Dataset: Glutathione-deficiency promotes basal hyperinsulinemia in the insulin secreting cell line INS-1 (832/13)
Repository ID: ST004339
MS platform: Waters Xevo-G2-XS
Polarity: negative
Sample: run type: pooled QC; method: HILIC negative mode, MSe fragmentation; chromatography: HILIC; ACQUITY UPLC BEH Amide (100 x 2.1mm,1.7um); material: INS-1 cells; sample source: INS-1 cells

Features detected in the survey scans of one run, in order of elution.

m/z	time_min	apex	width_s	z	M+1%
348.085	3.74	1.7e4	4	-	-
853.396	3.74	5.2e3	4	-	-
215.072	3.74	4.6e3	8	-	-
546.279	3.74	3.7e3	9	-	-
437.264	3.74	2.5e3	10	-	-
130.086	3.75	1.8e4	7	1	7
189.039	3.75	1.7e4	3	-	-
174.075	3.75	1.6e4	4	-	-
330.037	3.75	1.2e4	5	-	-
167.080	3.75	9.9e3	5	-	-
522.283	3.75	9.9e3	8	1	29
247.058	3.75	9.7e3	4	-	-
431.227	3.75	8.9e3	4	-	-
436.102	3.75	8.0e3	5	-	-
303.017	3.77	1.1e4	5	-	-
158.027	3.77	7.7e3	4	-	-
250.092	3.77	4.4e3	4	-	-
133.050	3.77	2.3e3	11	-	-
144.101	3.79	5.4e3	5	-	-
316.096	3.79	4.7e3	7	-	-
315.179	3.79	4.1e3	6	-	-
330.167	3.79	3.5e3	5	-	-
496.268	3.79	2.9e3	7	-	-
262.091	3.81	3.7e4	6	-	-
647.317	3.81	2.9e3	9	-	-
256.237	3.81	2.5e3	6	-	-
625.337	3.81	2.3e3	7	1	36
643.289	3.82	8.4e3	6	1	29
645.302	3.82	4.0e3	8	-	-
494.251	3.82	2.8e3	8	-	-
159.844	3.84	4.5e3	10	-	-
236.133	3.86	2.4e4	4	-	-
526.288	3.86	5.8e3	6	1	43
300.063	3.86	3.4e3	6	-	-
215.080	3.87	2.1e4	4	-	-
167.013	3.87	1.2e4	4	-	-
124.006	3.87	4.8e3	4	-	-
171.090	3.87	3.2e3	4	-	-
597.301	3.89	3.5e4	11	1	30
160.840	3.89	2.3e4	32	-	-
257.819	3.89	9.1e3	11	-	-
219.845	3.89	8.2e3	11	-	-
202.987	3.89	4.2e3	21	-	-
259.815	3.89	3.2e3	12	-	-
229.007	3.89	2.6e3	15	-	-
295.034	3.89	2.5e3	14	-	-
144.029	3.89	2.5e3	7	-	-
201.025	3.91	1.9e4	9	1	20
255.821	3.91	9.9e3	10	-	-
217.004	3.91	9.4e3	12	1	12
187.008	3.91	6.9e3	16	-	-
597.306	3.93	3.9e4	7	1	27
162.039	3.93	2.7e3	7	-	-
595.286	3.94	5.8e3	7	1	34
126.018	3.94	4.4e3	12	-	-
162.042	3.94	2.9e3	9	-	-
114.934	3.94	2.6e3	26	-	-
236.079	3.96	1.7e4	9	-	-
255.232	3.96	1.5e4	30	1	17
94.979	3.96	8.4e3	23	-	-
283.263	3.96	7.0e3	38	-	-
241.168	3.96	6.8e3	5	-	-
178.841	3.96	4.2e3	24	-	-
240.165	3.96	3.6e3	8	-	-
76.968	3.96	3.1e3	30	-	-
593.275	3.96	2.2e3	6	-	-
571.288	3.98	5.4e4	6	1	15
121.028	3.98	1.4e4	4	-	-
253.051	3.98	7.9e3	6	-	-
192.052	3.98	7.6e3	8	-	-
431.227	3.98	7.6e3	4	-	-
445.166	3.98	6.7e3	9	-	-
171.095	3.98	4.2e3	6	-	-
118.065	3.98	4.1e3	7	-	-
315.181	3.98	3.5e3	6	-	-
387.092	3.98	2.3e3	6	-	-
464.301	3.99	6.0e4	5	1	26
173.101	3.99	4.8e4	6	-	-
351.131	3.99	3.1e4	5	-	-
103.054	3.99	2.4e4	6	1	9
258.056	3.99	2.0e4	8	-	-
172.097	3.99	1.9e4	6	-	-
569.273	3.99	1.7e4	7	1	30
246.074	3.99	1.5e4	5	-	-
283.029	3.99	1.3e4	11	-	-
656.399	3.99	1.3e4	5	1	36
360.175	3.99	7.9e3	7	-	-
446.177	3.99	5.2e3	19	-	-
134.864	3.99	5.1e3	26	-	-
222.028	3.99	4.5e3	12	-	-
371.229	3.99	3.5e3	6	-	-
306.085	3.99	3.3e3	11	-	-
265.149	3.99	3.3e3	8	-	-
72.008	3.99	3.1e3	5	-	-
411.140	3.99	3.1e3	5	-	-
146.059	3.99	3.1e3	6	-	-
453.294	3.99	3.0e3	4	-	-
339.198	3.99	2.5e3	9	-	-
412.121	3.99	2.4e3	12	-	-
419.168	3.99	2.2e3	10	-	-
116.049	4.01	6.3e4	6	1	8
256.060	4.01	3.8e4	8	-	-
342.166	4.01	3.2e4	6	-	-
142.066	4.01	3.0e4	6	1	11
371.103	4.01	2.5e4	10	1	20
159.091	4.01	1.8e4	6	-	-
390.142	4.01	1.5e4	5	-	-
429.151	4.01	1.3e4	6	-	-
298.141	4.01	1.1e4	5	-	-
267.063	4.01	9.0e3	8	-	-
189.067	4.01	6.0e3	10	-	-
408.130	4.01	5.9e3	6	-	-
487.112	4.01	5.7e3	6	1	34
225.064	4.01	4.6e3	7	-	-
471.140	4.01	4.0e3	11	-	-
271.070	4.01	3.7e3	6	-	-
157.076	4.01	3.2e3	6	-	-
542.176	4.01	3.1e3	9	-	-
243.160	4.01	3.0e3	6	-	-
346.972	4.01	2.9e3	50	-	-
567.198	4.01	2.8e3	8	-	-
513.179	4.01	2.7e3	10	-	-
375.143	4.01	2.7e3	12	-	-
473.188	4.01	2.5e3	12	-	-
292.070	4.01	2.5e3	6	-	-
448.176	4.01	2.5e3	6	-	-
597.177	4.01	2.2e3	11	-	-
158.060	4.01	2.2e3	7	-	-
186.057	4.03	3.2e4	4	-	-
423.170	4.03	1.2e4	9	-	-
119.947	4.03	8.6e3	5	-	-
423.182	4.03	4.6e3	7	-	-
398.107	4.04	2.1e4	15	-	-
469.145	4.04	1.1e4	11	-	-
442.142	4.04	1.0e4	10	1	28
540.179	4.04	7.3e3	10	-	-
447.181	4.04	3.7e3	12	-	-
465.117	4.04	3.5e3	6	-	-
235.077	4.04	3.2e3	9	-	-
523.175	4.04	3.0e3	8	-	-
467.120	4.04	2.8e3	6	-	-
378.143	4.04	2.2e3	8	-	-
367.106	4.06	5.6e4	8	1	13
366.109	4.06	1.4e4	8	-	-
156.011	4.06	6.0e3	81	-	-
314.065	4.06	5.1e3	13	-	-
496.159	4.06	5.0e3	11	1	35
300.068	4.06	4.8e3	18	-	-
442.264	4.06	4.4e3	5	-	-
448.229	4.06	3.6e3	8	-	-
470.142	4.06	3.0e3	11	-	-
426.118	4.06	2.9e3	13	-	-
838.909	4.06	2.7e3	4	-	-
415.128	4.06	2.6e3	12	-	-
402.148	4.06	2.2e3	11	-	-
215.033	4.08	5.8e4	9	1	6
317.147	4.08	1.9e4	5	-	-
476.260	4.08	1.7e4	6	-	-
179.054	4.08	1.1e4	10	-	-
258.922	4.08	8.7e3	5	-	-
305.145	4.08	8.5e3	4	-	-
356.159	4.08	8.4e3	6	-	-
425.124	4.08	6.9e3	14	-	-
417.212	4.08	6.3e3	7	1	23
304.142	4.08	6.1e3	4	-	-
132.867	4.08	5.3e3	15	-	-
154.945	4.08	3.6e3	19	-	-
377.153	4.08	3.4e3	8	-	-
167.079	4.08	3.1e3	14	-	-
363.105	4.08	2.6e3	12	-	-
123.900	4.08	2.5e3	37	-	-
119.016	4.08	2.4e3	13	-	-
208.935	4.08	2.4e3	17	-	-
312.908	4.08	2.4e3	11	-	-
487.241	4.08	2.3e3	4	-	-
257.924	4.08	2.3e3	7	-	-
136.107	4.09	7.0e4	6	-	-
130.843	4.09	4.2e4	4	-	-
349.126	4.09	2.8e4	5	1	14
282.085	4.09	1.8e4	4	-	-
135.103	4.09	1.8e4	4	-	-
414.244	4.09	1.5e4	4	1	33
343.172	4.09	1.4e4	6	1	31
179.056	4.09	1.2e4	15	-	-
284.166	4.09	8.3e3	4	-	-
359.151	4.09	7.9e3	6	-	-
430.222	4.09	7.2e3	4	-	-
445.172	4.09	7.1e3	6	-	-
299.139	4.09	6.7e3	8	-	-
188.044	4.09	5.8e3	6	-	-
329.154	4.09	4.8e3	5	-	-
325.184	4.09	4.8e3	13	-	-
345.136	4.09	3.3e3	5	-	-
198.954	4.09	2.4e3	11	-	-
160.840	4.11	1.6e4	9	-	-
162.838	4.11	1.4e4	9	-	-
328.212	4.11	1.3e4	7	-	-
336.047	4.11	6.2e3	4	-	-
164.836	4.11	4.9e3	9	-	-
194.132	4.11	2.9e3	4	-	-
